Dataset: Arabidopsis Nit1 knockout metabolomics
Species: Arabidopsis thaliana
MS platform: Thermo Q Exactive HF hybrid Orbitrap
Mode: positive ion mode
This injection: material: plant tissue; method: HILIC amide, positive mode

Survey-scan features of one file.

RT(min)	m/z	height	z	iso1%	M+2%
8.06	349.115	2.1e6	1	15	-
8.06	330.176	1.7e6	-	-	-
8.06	123.065	1.7e6	-	-	-
8.06	285.119	1.4e6	1	12	-
8.06	365.088	1.1e6	1	16	-
8.06	215.114	9.9e5	-	-	-
8.07	305.146	4.6e6	1	11	-
8.07	146.081	3.7e6	1	12	-
8.07	243.109	1.1e6	-	-	-
8.07	294.155	1.0e6	-	-	-
8.08	356.077	5.3e6	1	11	12
8.08	212.023	2.0e6	-	-	-
8.08	258.119	1.8e6	-	-	-
8.08	130.050	6.7e6	1	6	-
8.08	233.092	4.7e6	1	16	-
8.08	266.160	3.7e6	1	11	-
8.08	395.193	3.4e6	1	20	-
8.08	74.097	3.2e6	-	-	-
8.08	263.074	2.7e6	1	7	-
8.08	248.113	2.5e6	1	9	-
8.08	192.069	2.3e6	-	-	-
8.08	279.119	1.6e6	-	-	-
8.08	263.124	1.6e6	1	15	-
8.08	174.076	1.3e6	-	-	-
8.08	192.087	1.2e6	-	-	-
8.08	114.055	1.1e6	-	-	-
8.09	280.085	5.1e6	1	12	4
8.09	116.071	3.3e6	-	-	-
8.09	228.171	3.2e6	1	15	-
8.09	325.143	1.9e6	-	-	-
8.09	289.049	1.8e6	-	-	-
8.09	413.106	1.7e6	1	19	-
8.09	303.138	1.7e6	1	17	-
8.09	128.071	1.2e6	-	-	-
8.09	302.067	9.8e5	-	-	-
8.10	88.076	6.6e6	-	-	-
8.10	112.087	1.6e6	-	-	-
8.10	408.143	1.3e6	-	-	-
8.10	240.207	1.1e6	-	-	-
8.10	254.087	8.5e5	-	-	-
8.10	393.120	7.9e5	-	-	-
8.11	83.060	2.5e6	-	-	-
8.11	113.000	2.3e6	-	-	-
8.11	209.084	1.3e6	-	-	-
8.11	499.196	9.1e5	-	-	-
8.11	429.133	2.3e6	1	22	-
8.11	134.097	1.8e6	-	-	-
8.12	287.070	6.6e6	1	13	-
8.12	404.177	3.3e6	1	18	-
8.12	112.087	3.0e6	1	8	-
8.12	303.167	2.3e6	-	-	-
8.12	200.176	1.1e6	-	-	-
8.13	189.124	6.6e6	1	7	-
8.13	112.076	4.8e6	1	6	-
8.13	70.065	3.3e6	-	-	-
8.13	230.198	2.9e6	1	11	-
8.13	197.090	2.6e6	-	-	-
8.13	349.209	2.6e6	-	-	-
8.13	213.064	2.0e6	-	-	-
8.13	426.118	1.6e6	1	23	-
8.13	235.093	8.4e5	-	-	-
8.14	116.071	3.9e6	-	-	-
8.14	129.102	2.9e6	-	-	-
8.14	217.119	2.5e6	1	10	-
8.14	176.105	2.4e6	-	-	-
8.14	416.177	1.5e6	-	-	-
8.14	272.161	1.3e6	-	-	-
8.14	158.081	1.0e6	-	-	-
8.14	335.074	9.6e5	-	-	-
8.14	133.061	9.0e5	-	-	-
8.14	208.082	8.9e5	-	-	-
8.14	516.193	8.4e5	-	-	-
8.14	252.127	8.2e5	-	-	-
8.14	164.071	2.8e6	1	7	-
8.14	249.108	2.2e6	-	-	-
8.14	357.214	2.1e6	1	18	-
8.14	162.095	2.0e6	-	-	-
8.14	356.119	1.8e6	-	-	-
8.14	435.090	1.3e6	1	24	-
8.14	319.100	1.3e6	-	-	-
8.14	222.080	1.3e6	-	-	-
8.14	345.016	1.3e6	-	-	-
8.14	329.042	1.2e6	-	-	-
8.14	419.117	1.1e6	-	-	-
8.14	329.135	1.1e6	-	-	-
8.14	243.109	1.0e6	-	-	-
8.14	330.140	1.0e6	-	-	-
8.14	150.076	9.8e5	-	-	-
8.14	315.122	9.4e5	-	-	-
8.14	369.214	9.1e5	-	-	-
8.14	232.058	9.1e5	-	-	-
8.14	192.066	8.1e5	-	-	-
8.14	516.129	7.9e5	-	-	-
8.15	177.087	5.1e6	1	7	-
8.15	419.145	1.7e6	1	34	-
8.15	248.032	1.1e6	-	-	-
8.15	446.130	8.3e5	-	-	-
8.16	306.049	1.6e6	-	-	-
8.17	219.098	5.4e6	1	10	-
8.17	187.108	5.0e6	-	-	-
8.17	278.124	3.6e6	1	14	-
8.17	259.093	1.2e6	-	-	-
8.17	173.092	6.5e6	1	10	-
8.17	286.093	1.8e6	-	-	-
8.17	275.017	1.7e6	1	10	-
8.17	259.043	1.7e6	-	-	-
8.17	229.130	1.3e6	-	-	-
8.17	416.119	8.6e5	1	30	-
8.18	184.072	2.6e6	1	10	-
8.18	229.032	1.8e6	-	-	-
8.18	319.096	1.7e6	1	14	-
8.18	245.006	1.6e6	-	-	-
8.20	244.095	6.0e6	1	8	-
8.20	277.103	2.2e6	-	-	-
8.20	241.082	1.3e6	-	-	-
8.20	116.071	5.2e6	1	6	-
8.20	247.129	3.3e6	1	10	-
8.20	118.086	3.2e6	-	-	-
8.20	222.098	1.3e6	-	-	-
8.20	343.198	9.8e5	1	17	-
8.20	240.207	9.4e5	-	-	-
8.20	349.172	8.4e5	-	-	-
8.20	432.246	8.1e5	-	-	-
8.22	261.109	1.2e6	-	-	-
8.22	71.049	1.0e6	-	-	-
8.22	510.220	9.0e5	1	23	-
8.23	502.263	1.8e6	1	25	-
8.24	346.055	1.6e6	1	14	-
8.25	118.065	1.9e6	-	-	-
8.26	64.019	4.2e6	-	-	-
8.26	64.020	2.7e6	-	-	-
8.26	73.029	1.4e6	-	-	-
8.27	125.043	5.6e6	1	8	-
8.27	331.150	5.4e6	1	17	-
8.27	115.087	5.4e6	-	-	-
8.27	170.165	3.3e6	1	10	-
8.27	245.161	1.9e6	1	8	-
8.27	363.090	9.2e5	-	-	-
8.27	345.080	8.4e5	-	-	-
8.27	379.064	7.9e5	-	-	-
8.27	388.135	2.4e6	1	19	-
8.27	289.122	1.2e6	-	-	-
8.27	488.211	1.2e6	-	-	-
8.27	196.064	9.1e5	-	-	-
8.28	206.103	5.2e6	1	9	-
8.28	118.086	3.3e6	-	-	-
8.28	176.105	2.5e6	-	-	-
8.28	70.065	2.0e6	-	-	-
8.28	131.129	1.6e6	-	-	-
8.28	164.092	1.5e6	-	-	-
8.28	146.165	1.2e6	-	-	-
8.29	152.057	4.8e6	1	3	-
8.29	125.071	1.6e6	-	-	-
8.29	139.087	1.2e6	-	-	-
8.29	421.193	1.0e6	-	-	-
8.29	312.131	4.3e6	1	9	-
8.29	127.039	1.5e6	-	-	-
8.29	85.028	1.1e6	-	-	-
8.30	145.050	2.8e6	-	-	-
8.30	233.121	1.4e6	2	25	-
8.30	251.106	1.1e6	-	-	-
8.30	143.082	1.1e6	-	-	-
8.31	254.114	1.3e6	-	-	-
8.31	517.225	1.1e6	-	-	-
8.31	361.071	1.0e6	-	-	-
8.32	462.182	3.0e6	1	17	-
8.32	400.145	3.0e6	-	-	-
8.32	176.092	2.9e6	-	-	-
8.32	256.102	2.8e6	-	-	-
8.32	238.092	1.8e6	1	14	-
8.32	109.029	1.3e6	-	-	-
8.32	398.130	1.2e6	-	-	-
8.32	239.059	1.1e6	-	-	-
8.32	580.209	1.1e6	-	-	-
8.32	274.093	1.1e6	-	-	-
8.32	168.066	8.4e5	-	-	-
8.32	347.095	8.4e5	-	-	-
8.32	592.209	8.4e5	-	-	-
8.32	509.149	8.1e5	-	-	-
8.33	163.060	6.4e6	1	8	-
8.33	263.088	6.4e6	1	12	7
8.33	289.092	5.6e6	1	15	-
8.33	198.097	4.2e6	1	4	-
8.33	259.082	2.8e6	1	11	-
8.33	265.122	2.3e6	-	-	-
8.33	69.034	2.3e6	-	-	-
8.33	342.140	2.2e6	-	-	-
8.33	307.103	2.1e6	1	13	-
8.33	358.135	2.1e6	1	20	-
8.33	99.044	2.0e6	-	-	-
8.33	527.159	1.9e6	1	30	-
8.33	90.036	1.8e6	-	-	-
8.33	205.082	1.3e6	-	-	-
8.33	252.108	1.3e6	-	-	-
8.33	184.074	1.2e6	-	-	-
8.33	90.037	1.1e6	-	-	-
8.33	204.087	9.9e5	-	-	-
8.33	522.204	8.7e5	-	-	-
8.33	264.108	8.3e5	-	-	-
8.33	534.204	7.9e5	-	-	-
8.34	246.145	3.2e6	1	12	-
8.34	234.098	3.2e6	1	12	-
8.34	340.124	2.7e6	1	14	-
8.34	174.088	2.3e6	-	-	-
8.34	252.145	2.0e6	1	12	-
8.34	98.060	1.8e6	-	-	-
8.34	726.383	1.3e6	2	76	-
8.34	210.080	1.2e6	-	-	-
8.34	330.140	1.0e6	-	-	-
8.34	156.077	8.6e5	-	-	-
8.34	292.133	7.0e6	1	22	4
8.34	261.109	2.0e6	1	16	-
8.34	175.119	1.6e6	-	-	-
8.34	132.048	9.0e5	-	-	-
8.35	144.066	6.0e6	1	6	-
8.35	504.193	4.8e6	1	22	5
8.35	263.124	2.7e6	1	12	-
8.35	222.080	2.6e6	1	8	-
8.35	143.154	2.6e6	1	5	-
8.36	85.029	6.7e6	-	-	-
8.36	148.079	3.3e6	-	-	-
8.36	209.045	8.4e5	-	-	-
8.36	124.040	5.9e6	-	-	-
8.36	388.182	2.4e6	1	16	-
8.37	429.044	4.5e6	1	12	6
8.37	130.086	1.3e6	-	-	-
8.37	354.079	1.1e6	-	-	-
8.37	616.151	9.5e5	-	-	-
8.37	466.120	8.6e5	-	-	-
8.37	279.101	8.3e5	-	-	-
8.38	195.069	3.8e6	1	9	-
8.38	293.117	3.7e6	-	-	-
8.38	275.135	3.5e6	1	13	-
8.38	413.070	2.6e6	1	17	-
8.38	294.119	2.3e6	1	14	-
8.38	230.079	2.2e6	-	-	-
8.38	231.182	1.9e6	-	-	-
8.38	379.104	1.3e6	-	-	-
8.38	244.166	1.1e6	-	-	-
8.38	175.072	9.8e5	-	-	-
8.38	230.114	8.4e5	-	-	-
8.38	395.078	8.0e5	-	-	-
8.38	245.114	3.6e6	1	11	-
8.38	178.108	1.6e6	-	-	-
8.38	347.157	9.9e5	-	-	-
8.38	390.161	9.5e5	-	-	-
8.39	332.156	4.8e6	1	13	-
8.39	315.129	1.3e6	-	-	-
8.39	117.055	9.8e5	-	-	-
8.40	153.076	2.7e6	1	7	20
8.40	390.086	1.2e6	1	19	-
8.40	184.108	1.0e6	-	-	-
8.40	353.085	1.0e6	-	-	-
8.40	370.098	8.4e5	-	-	-
8.41	76.039	6.3e6	-	-	-
8.41	249.108	6.2e6	1	10	-
8.41	173.092	4.3e6	1	11	-
8.41	128.071	3.0e6	1	4	-
8.41	118.086	2.7e6	-	-	-
8.41	192.100	2.4e6	-	-	-
8.41	337.111	2.4e6	1	16	-
8.41	284.117	1.0e6	-	-	-
8.41	400.145	1.0e6	-	-	-
8.41	730.168	9.8e5	1	37	-
8.41	62.060	8.6e5	-	-	-
8.41	381.198	9.4e5	-	-	-
8.42	74.097	2.6e6	-	-	-
8.42	141.001	2.2e6	-	-	-
8.42	220.129	1.5e6	-	-	-
8.43	252.145	2.5e6	1	9	-
8.43	213.085	1.4e6	-	-	-
8.43	266.124	6.8e6	-	-	-
8.43	192.087	2.3e6	-	-	-
8.43	229.059	1.0e6	-	-	-
8.44	131.053	2.8e6	-	-	-
8.44	187.108	2.8e6	-	-	-
8.44	74.097	2.2e6	-	-	-
8.44	72.081	2.1e6	-	-	-
8.44	74.071	9.2e5	-	-	-
8.45	180.069	6.3e6	-	-	-
8.45	146.142	6.2e6	-	-	-
8.45	88.076	5.2e6	-	-	-
8.45	198.124	4.8e6	-	-	-
8.45	114.103	2.2e6	-	-	-
8.45	286.151	1.1e6	-	-	-
8.45	256.103	1.0e6	-	-	-
8.46	280.093	5.0e6	-	-	-
8.46	296.066	4.4e6	-	-	-
8.46	402.248	3.9e6	-	-	-
8.46	169.058	3.6e6	-	-	-
8.46	185.032	1.9e6	-	-	-
8.46	98.984	1.7e6	-	-	-
8.47	125.000	3.8e6	-	-	-
8.47	184.074	2.6e6	-	-	-
8.47	64.778	9.2e5	-	-	-
8.48	253.118	2.2e6	-	-	-
8.48	144.920	1.9e6	-	-	-
8.48	102.055	4.5e6	-	-	-
8.48	149.279	1.9e6	-	-	-
8.49	393.127	4.7e6	-	-	-
8.49	293.146	3.5e6	-	-	-
8.49	64.777	1.7e6	-	-	-
8.50	135.081	6.3e6	-	-	-
8.51	171.077	5.2e6	-	-	-
8.51	146.587	2.5e6	-	-	-
8.51	129.066	2.3e6	-	-	-
8.51	263.249	1.8e6	-	-	-
8.51	280.139	1.6e6	-	-	-
8.51	316.187	1.3e6	-	-	-
8.51	192.050	1.3e6	-	-	-
8.51	129.643	1.2e6	-	-	-
8.51	130.459	1.2e6	-	-	-
8.51	134.075	1.0e6	-	-	-
8.52	130.056	3.1e6	-	-	-
8.52	144.922	1.9e6	-	-	-
8.52	256.975	1.4e6	-	-	-
8.52	259.253	1.2e6	-	-	-
8.52	147.111	9.8e5	-	-	-
8.53	177.040	1.7e6	-	-	-
8.53	485.162	1.7e6	-	-	-
8.53	233.077	9.9e5	-	-	-
8.53	356.119	2.7e6	-	-	-
8.53	147.568	1.5e6	-	-	-
8.55	323.131	5.0e6	-	-	-
8.55	117.030	4.5e6	-	-	-
8.55	212.176	2.5e6	-	-	-
8.55	353.117	1.7e6	-	-	-
8.55	258.218	1.5e6	-	-	-
8.55	178.059	1.5e6	-	-	-
8.55	278.117	1.3e6	-	-	-
8.55	230.187	1.2e6	-	-	-
8.56	232.120	1.2e6	-	-	-
8.57	107.047	1.4e6	-	-	-
8.57	130.060	1.0e6	-	-	-
8.57	258.136	1.0e6	-	-	-
8.58	266.124	4.3e6	-	-	-
8.58	244.130	3.3e6	-	-	-
8.58	256.130	3.2e6	-	-	-
8.58	346.125	1.8e6	-	-	-
8.58	83.060	1.2e6	-	-	-
8.58	261.108	1.1e6	-	-	-
8.58	149.281	1.1e6	-	-	-
8.58	344.109	9.7e5	-	-	-
8.58	328.126	9.0e5	-	-	-
8.58	74.060	8.7e5	-	-	-
8.58	249.108	7.9e5	-	-	-
8.58	288.142	4.9e6	-	-	-
8.58	215.018	4.1e6	-	-	-
8.58	265.103	3.9e6	-	-	-
8.58	198.089	3.8e6	-	-	-
8.58	130.058	3.1e6	-	-	-
8.58	375.099	2.9e6	-	-	-
8.58	202.126	1.4e6	-	-	-
8.58	147.110	1.3e6	-	-	-
8.58	221.114	8.6e5	-	-	-
8.58	271.152	8.2e5	-	-	-
8.59	286.213	1.7e6	-	-	-
8.59	457.112	1.4e6	-	-	-
8.59	132.048	9.3e5	-	-	-
8.59	235.093	8.4e5	-	-	-
8.60	439.132	1.5e6	-	-	-
8.60	242.187	1.3e6	-	-	-
8.60	309.116	4.3e6	-	-	-
8.60	230.114	1.5e6	-	-	-
8.62	133.483	1.3e6	-	-	-
8.62	131.206	1.6e6	-	-	-
8.63	70.029	6.7e6	-	-	-
8.63	171.017	5.5e6	-	-	-
8.63	98.024	3.7e6	-	-	-
8.63	131.129	2.6e6	-	-	-
8.63	134.955	2.1e6	-	-	-
8.63	131.205	2.1e6	-	-	-
8.63	132.639	1.8e6	-	-	-
8.63	90.055	1.3e6	-	-	-
8.63	132.641	1.1e6	-	-	-
8.63	264.108	1.0e6	-	-	-
8.64	150.076	6.0e6	-	-	-
8.64	499.135	4.0e6	1	24	-
8.64	365.106	2.0e6	-	-	-
8.64	157.061	2.0e6	-	-	-
8.64	360.140	1.8e6	-	-	-
8.64	250.075	1.2e6	-	-	-
8.64	100.076	7.1e6	1	8	-
8.64	475.178	1.6e6	-	-	-
8.64	134.957	1.0e6	-	-	-
8.66	385.129	5.6e6	1	16	-
8.66	180.087	5.0e6	-	-	-
8.66	280.114	1.9e6	-	-	-
8.66	163.071	1.6e6	-	-	-
8.66	421.103	1.1e6	-	-	-
8.66	268.085	1.1e6	-	-	-
8.66	240.090	1.1e6	-	-	-
8.66	302.135	9.3e5	-	-	-
8.66	131.034	2.5e6	-	-	-
8.66	150.286	1.7e6	-	-	-
8.66	153.092	1.6e6	-	-	-
8.67	149.058	4.5e6	-	-	-
8.67	145.883	1.6e6	-	-	-
8.67	150.073	1.6e6	-	-	-
8.67	105.074	1.3e6	-	-	-
